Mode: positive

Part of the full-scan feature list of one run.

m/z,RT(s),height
606.600,1002,4.5e1
580.580,1003,3.6e1
578.564,1006,4.1e1
273.167,1006,3.9e1
536.170,1008,5.4e1
413.275,1015,7.8e1
606.608,1016,4.3e1
622.622,1017,3.9e1
250.182,1019,2.6e2
338.320,1019,2.5e3
339.342,1019,1.4e3
675.683,1019,3.7e2
250.179,1019,2.9e2
321.319,1019,2.3e2
340.361,1019,2.1e2
338.789,1019,1.5e2
406.332,1019,8.7e1
360.329,1019,4.6e1
284.187,1019,4.5e1
228.198,1020,1.4e2
266.175,1020,1.1e2
312.329,1020,8.8e1
226.183,1020,5.2e1
251.189,1020,4.7e1
622.633,1023,3.7e1
606.597,1024,4.9e1
566.567,1025,4.2e1
568.583,1025,3.8e1
596.618,1026,4.2e1
763.527,1026,1.1e2
708.518,1026,8.6e1
273.171,1027,3.9e1
685.442,1027,1.5e2
764.540,1027,1.4e2
750.526,1027,1.4e2
663.466,1027,8.2e1
694.511,1027,6.0e1
622.628,1028,4.8e1
709.516,1028,4.9e1
604.574,1028,3.7e1
650.661,1029,4.1e1
608.613,1029,5.3e1
698.233,1030,3.8e1
590.566,1030,4.5e1
684.208,1031,4.3e1
522.512,1031,3.6e1
622.637,1031,4.4e1
592.579,1031,4.4e1
604.575,1032,3.8e1
273.174,1033,4.1e1
662.664,1033,3.7e1
580.588,1034,5.7e1
620.612,1034,5.1e1
664.671,1034,3.6e1
592.593,1034,4.5e1
566.565,1034,4.2e1
443.339,1035,3.7e1
564.554,1036,3.9e1
582.598,1036,4.2e1
146.985,1036,4.0e1
608.613,1037,4.3e1
618.593,1037,3.7e1
592.586,1037,3.6e1
636.655,1038,3.6e1
604.586,1039,4.3e1
538.530,1039,4.1e1
578.566,1042,4.1e1
606.597,1042,4.0e1
182.195,1042,3.9e1
580.585,1042,3.6e1
592.578,1042,4.2e1
144.984,1043,7.4e1
648.638,1044,3.9e1
622.626,1045,3.8e1
554.568,1046,4.1e1
606.607,1047,4.4e1
608.611,1047,4.6e1
594.598,1048,4.8e1
564.554,1048,3.8e1
568.585,1048,3.9e1
273.173,1048,3.6e1
554.571,1049,3.7e1
608.619,1051,4.8e1
622.638,1052,4.2e1
182.191,1053,3.9e1
564.551,1054,4.3e1
171.191,1055,4.0e1
102.130,1055,7.6e1
265.972,1056,6.6e1
273.170,1056,4.4e1
620.606,1056,3.8e1
146.982,1057,1.7e2
226.955,1057,1.4e2
362.933,1058,5.7e1
498.909,1058,3.9e1
430.919,1058,9.6e1
620.618,1060,4.4e1
594.586,1061,4.6e1
608.613,1061,4.4e1
590.564,1061,3.8e1
550.534,1062,3.8e1
568.580,1062,3.7e1
580.575,1062,4.9e1
636.640,1063,4.5e1
578.562,1063,4.3e1
622.622,1063,4.7e1
540.551,1063,4.1e1
652.683,1064,4.0e1
568.589,1065,3.7e1
606.607,1066,3.8e1
650.653,1066,3.6e1
580.586,1066,4.3e1
604.578,1066,3.7e1
144.982,1068,4.3e2
146.983,1068,2.6e2
103.958,1068,1.4e2
490.821,1069,8.6e2
494.817,1069,5.3e2
486.829,1069,2.0e2
527.855,1069,8.9e1
149.956,1069,3.4e2
151.954,1069,1.8e2
115.967,1069,1.2e2
102.509,1069,9.4e1
421.802,1069,8.9e1
103.508,1069,5.3e1
138.980,1069,4.9e1
102.033,1069,3.7e1
303.890,1070,1.5e2
243.891,1070,1.1e2
270.892,1070,9.1e1
282.915,1071,1.1e2
145.930,1071,3.9e1
165.986,1072,6.1e1
241.886,1073,4.6e2
154.988,1073,1.4e2
213.892,1073,7.6e1
239.898,1073,6.9e1
172.961,1073,1.4e2
254.917,1073,6.5e1
131.932,1074,8.3e1
133.930,1074,4.1e1
184.982,1074,3.8e1
199.986,1075,6.3e1
158.962,1075,4.6e2
171.996,1075,6.7e1
128.954,1076,1.9e2
169.982,1076,6.3e1
112.962,1076,5.4e1
145.934,1076,4.4e1
147.971,1076,7.2e1
169.978,1076,5.9e1
130.969,1077,2.4e2
303.890,1077,9.7e1
299.906,1077,3.9e1
111.978,1077,1.2e2
408.796,1077,8.8e1
259.887,1077,4.2e1
110.019,1078,2.2e2
159.971,1079,8.1e1
154.993,1079,1.8e2
258.890,1080,1.9e2
139.968,1080,8.3e1
276.903,1080,3.9e1
112.020,1081,3.7e1
263.871,1081,3.6e1
143.965,1082,4.9e1
241.889,1082,4.9e1
113.963,1083,5.9e2
275.891,1083,4.9e1
259.893,1084,5.8e1
287.895,1084,1.4e2
363.795,1085,8.1e1
141.957,1085,6.6e2
246.867,1085,1.8e2
114.970,1087,6.7e1
142.965,1089,7.2e1
186.959,1089,7.0e1
111.023,1090,3.8e1
186.962,1091,7.3e1
408.798,1091,4.9e1
143.963,1092,4.2e1
142.964,1099,4.6e1
159.971,1100,3.9e1
143.962,1103,4.4e1
128.954,1109,6.7e1
182.986,1110,4.4e1
142.966,1113,3.8e1
118.945,1115,3.7e1
128.951,1119,4.3e1
258.889,1120,3.7e1
145.945,1124,3.9e1
143.964,1127,3.6e1
113.967,1139,6.4e1
118.945,1142,4.9e1
158.962,1147,7.3e1
135.944,1148,4.1e1
145.934,1153,4.0e1
117.937,1154,3.8e1
145.934,1165,3.6e1
